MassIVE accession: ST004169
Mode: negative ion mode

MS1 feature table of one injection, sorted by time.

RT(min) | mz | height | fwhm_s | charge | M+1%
0.25 | 164.016 | 2.1e5 | 14 | - | -
0.25 | 235.009 | 1.0e5 | 20 | - | -
0.25 | 250.000 | 9.7e4 | 8 | - | -
0.25 | 239.128 | 8.3e4 | 18 | - | -
0.28 | 106.039 | 1.7e6 | 6 | - | -
0.28 | 71.012 | 1.0e5 | 12 | - | -
0.35 | 136.008 | 2.1e5 | 14 | - | -
0.35 | 149.976 | 1.2e5 | 14 | - | -
0.38 | 124.993 | 5.8e5 | 27 | - | -
0.38 | 101.006 | 1.0e5 | 26 | - | -
0.38 | 262.047 | 8.4e4 | 20 | - | -
0.42 | 199.036 | 1.2e5 | 45 | - | -
0.42 | 167.008 | 9.5e4 | 8 | - | -
0.45 | 164.003 | 2.5e5 | 76 | - | -
0.45 | 210.050 | 8.4e4 | 22 | - | -
0.49 | 309.027 | 3.0e5 | 32 | - | -
0.49 | 206.029 | 1.6e5 | 12 | - | -
0.49 | 331.031 | 1.4e5 | 40 | - | -
0.49 | 148.009 | 1.4e5 | 39 | - | -
0.52 | 152.070 | 1.4e5 | 69 | - | -
0.52 | 105.018 | 1.4e5 | 38 | - | -
0.52 | 257.138 | 1.2e5 | 24 | - | -
0.52 | 162.029 | 1.1e5 | 15 | - | -
0.52 | 296.042 | 9.7e4 | 20 | - | -
0.55 | 125.002 | 4.3e5 | 26 | - | -
0.55 | 159.101 | 1.2e5 | 26 | - | -
0.55 | 149.009 | 1.2e5 | 37 | - | -
0.55 | 228.204 | 1.0e5 | 21 | - | -
0.55 | 172.096 | 9.7e4 | 25 | - | -
0.55 | 192.004 | 9.1e4 | 16 | - | -
0.55 | 83.012 | 8.6e4 | 12 | - | -
0.55 | 136.941 | 8.4e4 | 19 | - | -
0.58 | 110.071 | 9.5e4 | 16 | - | -
0.58 | 149.943 | 8.9e4 | 33 | - | -
0.61 | 149.059 | 1.4e5 | 57 | - | -
0.61 | 127.013 | 1.1e5 | 17 | - | -
0.61 | 260.042 | 1.1e5 | 28 | - | -
0.61 | 102.063 | 8.9e4 | 23 | - | -
0.64 | 106.039 | 1.7e6 | 12 | - | -
0.64 | 138.066 | 1.6e5 | 16 | - | -
0.64 | 161.017 | 1.5e5 | 14 | - | -
0.68 | 83.024 | 1.5e6 | 8 | - | -
0.68 | 125.034 | 3.5e5 | 16 | - | -
0.68 | 99.018 | 2.9e5 | 14 | - | -
0.68 | 92.024 | 2.1e5 | 18 | - | -
0.68 | 164.015 | 2.1e5 | 43 | - | -
0.68 | 132.937 | 1.4e5 | 49 | - | -
0.68 | 146.017 | 1.3e5 | 22 | - | -
0.68 | 227.091 | 1.3e5 | 51 | - | -
0.71 | 150.000 | 6.2e5 | 34 | - | -
0.71 | 194.019 | 2.9e5 | 20 | - | -
0.71 | 174.016 | 1.3e5 | 20 | - | -
0.71 | 103.997 | 1.1e5 | 23 | - | -
0.71 | 116.078 | 9.6e4 | 31 | - | -
0.74 | 296.031 | 1.4e5 | 49 | - | -
0.74 | 238.107 | 1.3e5 | 41 | - | -
0.74 | 155.070 | 1.3e5 | 37 | - | -
0.74 | 276.015 | 1.2e5 | 53 | - | -
0.74 | 136.050 | 1.1e5 | 16 | - | -
0.78 | 153.019 | 1.9e5 | 43 | - | -
0.78 | 250.036 | 1.3e5 | 33 | - | -
0.81 | 135.018 | 1.3e5 | 35 | - | -
0.81 | 273.088 | 1.3e5 | 23 | - | -
0.81 | 232.046 | 1.1e5 | 12 | - | -
0.81 | 138.939 | 1.1e5 | 37 | - | -
0.81 | 138.942 | 8.9e4 | 33 | - | -
0.85 | 136.019 | 2.3e5 | 53 | - | -
0.85 | 311.042 | 9.0e4 | 20 | - | -
0.85 | 127.050 | 8.4e4 | 21 | - | -
0.88 | 118.039 | 1.5e5 | 38 | - | -
0.88 | 116.927 | 9.6e4 | 23 | - | -
0.88 | 377.140 | 9.5e4 | 13 | - | -
0.91 | 225.023 | 1.4e5 | 75 | - | -
0.91 | 180.522 | 1.1e5 | 18 | - | -
0.91 | 289.010 | 1.0e5 | 17 | - | -
0.91 | 284.052 | 8.6e4 | 31 | - | -
0.94 | 137.011 | 3.6e5 | 49 | - | -
0.94 | 191.019 | 2.4e5 | 73 | - | -
0.94 | 181.026 | 2.0e5 | 23 | - | -
0.94 | 204.018 | 1.7e5 | 18 | - | -
0.94 | 206.029 | 1.6e5 | 45 | - | -
0.94 | 213.075 | 1.3e5 | 37 | - | -
0.94 | 183.003 | 1.2e5 | 20 | - | -
0.94 | 290.042 | 1.2e5 | 11 | - | -
0.94 | 274.047 | 1.0e5 | 14 | - | -
0.94 | 95.979 | 1.0e5 | 21 | - | -
0.94 | 150.042 | 9.8e4 | 33 | - | -
0.97 | 148.050 | 1.9e5 | 11 | - | -
0.97 | 159.101 | 1.5e5 | 33 | - | -
0.97 | 239.139 | 1.4e5 | 37 | - | -
0.97 | 142.003 | 1.4e5 | 57 | - | -
0.97 | 183.513 | 1.2e5 | 35 | - | -
0.97 | 161.017 | 1.2e5 | 18 | - | -
0.97 | 177.988 | 1.1e5 | 11 | - | -
1.00 | 164.016 | 2.6e5 | 49 | - | -
1.00 | 123.018 | 1.5e5 | 73 | - | -
1.00 | 237.004 | 1.4e5 | 9 | - | -
1.00 | 79.955 | 1.3e5 | 34 | - | -
1.00 | 641.569 | 1.1e5 | 25 | - | -
1.00 | 232.025 | 1.1e5 | 32 | - | -
1.00 | 216.015 | 1.0e5 | 27 | - | -
1.00 | 116.024 | 9.0e4 | 16 | - | -
1.00 | 183.101 | 8.9e4 | 29 | - | -
1.03 | 149.987 | 4.5e5 | 61 | - | -
1.03 | 149.975 | 1.1e5 | 45 | - | -
1.03 | 114.935 | 1.0e5 | 16 | - | -
1.03 | 238.046 | 9.0e4 | 20 | - | -
1.07 | 83.024 | 1.8e6 | 8 | - | -
1.07 | 82.028 | 4.2e5 | 13 | - | -
1.07 | 91.029 | 2.3e5 | 16 | - | -
1.07 | 181.025 | 2.1e5 | 29 | - | -
1.07 | 138.066 | 1.9e5 | 24 | - | -
1.07 | 136.008 | 1.9e5 | 15 | - | -
1.07 | 368.054 | 1.6e5 | 45 | - | -
1.07 | 256.036 | 1.4e5 | 60 | - | -
1.07 | 297.026 | 1.3e5 | 8 | - | -
1.07 | 153.029 | 1.0e5 | 18 | - | -
1.10 | 151.997 | 5.4e5 | 83 | - | -
1.10 | 241.107 | 1.5e5 | 59 | - | -
1.10 | 123.001 | 1.4e5 | 24 | - | -
1.10 | 186.997 | 1.3e5 | 14 | - | -
1.10 | 144.109 | 1.3e5 | 15 | - | -
1.10 | 258.005 | 1.1e5 | 10 | - | -
1.13 | 194.019 | 2.3e5 | 20 | - | -
1.13 | 388.032 | 1.8e5 | 53 | - | -
1.13 | 125.006 | 1.6e5 | 24 | - | -
1.13 | 211.025 | 1.3e5 | 31 | - | -
1.13 | 99.044 | 1.3e5 | 18 | - | -
1.13 | 284.031 | 7.5e4 | 22 | - | -
1.17 | 208.015 | 3.5e5 | 47 | - | -
1.17 | 136.008 | 1.9e5 | 16 | - | -
1.17 | 257.102 | 1.6e5 | 41 | - | -
1.17 | 112.014 | 1.3e5 | 16 | - | -
1.17 | 347.045 | 1.1e5 | 25 | - | -
1.17 | 88.004 | 9.8e4 | 26 | - | -
1.17 | 233.039 | 9.7e4 | 14 | - | -
1.17 | 111.936 | 9.1e4 | 8 | - | -
1.20 | 222.041 | 9.3e5 | 10 | - | -
1.20 | 167.008 | 1.3e5 | 16 | - | -
1.20 | 311.042 | 1.0e5 | 20 | - | -
1.20 | 294.016 | 9.1e4 | 25 | - | -
1.24 | 83.024 | 9.3e5 | 14 | - | -
1.24 | 107.035 | 4.7e5 | 29 | - | -
1.24 | 378.072 | 1.8e5 | 12 | - | -
1.24 | 278.042 | 1.3e5 | 67 | - | -
1.24 | 138.940 | 1.2e5 | 22 | - | -
1.24 | 162.029 | 1.2e5 | 24 | - | -
1.24 | 180.522 | 1.1e5 | 22 | - | -
1.24 | 95.024 | 9.8e4 | 29 | - | -
1.24 | 157.964 | 9.6e4 | 29 | - | -
1.27 | 124.961 | 1.2e5 | 17 | - | -
1.30 | 172.014 | 1.2e5 | 49 | - | -
1.30 | 105.018 | 1.1e5 | 18 | - | -
1.33 | 149.009 | 1.2e5 | 15 | - | -
1.36 | 390.047 | 1.4e5 | 13 | - | -
1.40 | 149.987 | 3.8e5 | 59 | - | -
1.40 | 368.035 | 1.4e5 | 45 | - | -
1.40 | 172.956 | 1.0e5 | 45 | - | -
1.40 | 235.009 | 8.4e4 | 10 | - | -
1.43 | 124.994 | 5.9e5 | 8 | - | -
1.43 | 249.999 | 1.3e5 | 56 | - | -
1.43 | 266.042 | 1.1e5 | 10 | - | -
1.43 | 218.023 | 1.1e5 | 10 | - | -
1.46 | 150.000 | 4.5e5 | 19 | - | -
1.46 | 237.004 | 1.4e5 | 17 | - | -
1.56 | 819.514 | 1.5e6 | 13 | 1 | 49
1.59 | 467.372 | 1.6e6 | 11 | - | -
1.59 | 434.235 | 1.4e6 | 9 | - | -
1.59 | 483.367 | 1.3e6 | 9 | - | -
1.59 | 736.516 | 1.2e6 | 11 | - | -
1.59 | 451.377 | 9.4e5 | 6 | - | -
1.59 | 509.419 | 9.3e5 | 9 | - | -
1.59 | 432.220 | 8.2e5 | 7 | - | -
1.59 | 493.387 | 7.8e5 | 7 | - | -
1.59 | 882.514 | 5.6e5 | 6 | - | -
1.62 | 411.346 | 1.8e6 | 11 | - | -
1.62 | 810.525 | 1.7e6 | 17 | 1 | 51
1.62 | 409.330 | 1.7e6 | 9 | - | -
1.62 | 331.263 | 1.6e6 | 9 | - | -
1.62 | 353.304 | 1.6e6 | 7 | - | -
1.62 | 313.274 | 1.6e6 | 9 | - | -
1.62 | 423.382 | 1.5e6 | 7 | - | -
1.62 | 411.310 | 1.5e6 | 12 | - | -
1.62 | 627.496 | 1.4e6 | 11 | - | -
1.62 | 467.335 | 1.4e6 | 7 | - | -
1.62 | 397.294 | 1.4e6 | 14 | - | -
1.62 | 355.263 | 1.3e6 | 9 | - | -
1.62 | 423.310 | 1.3e6 | 7 | - | -
1.62 | 381.299 | 1.2e6 | 9 | - | -
1.62 | 386.235 | 1.2e6 | 7 | - | -
1.62 | 325.273 | 1.2e6 | 7 | - | -
1.62 | 339.325 | 1.2e6 | 7 | - | -
1.62 | 439.341 | 1.2e6 | 9 | - | -
1.62 | 555.271 | 1.2e6 | 7 | - | -
1.62 | 388.251 | 1.1e6 | 7 | - | -
1.62 | 451.341 | 1.1e6 | 7 | - | -
1.62 | 362.235 | 1.0e6 | 9 | - | -
1.62 | 509.286 | 9.8e5 | 7 | - | -
1.62 | 453.393 | 9.5e5 | 11 | - | -
1.62 | 325.310 | 9.1e5 | 7 | - | -
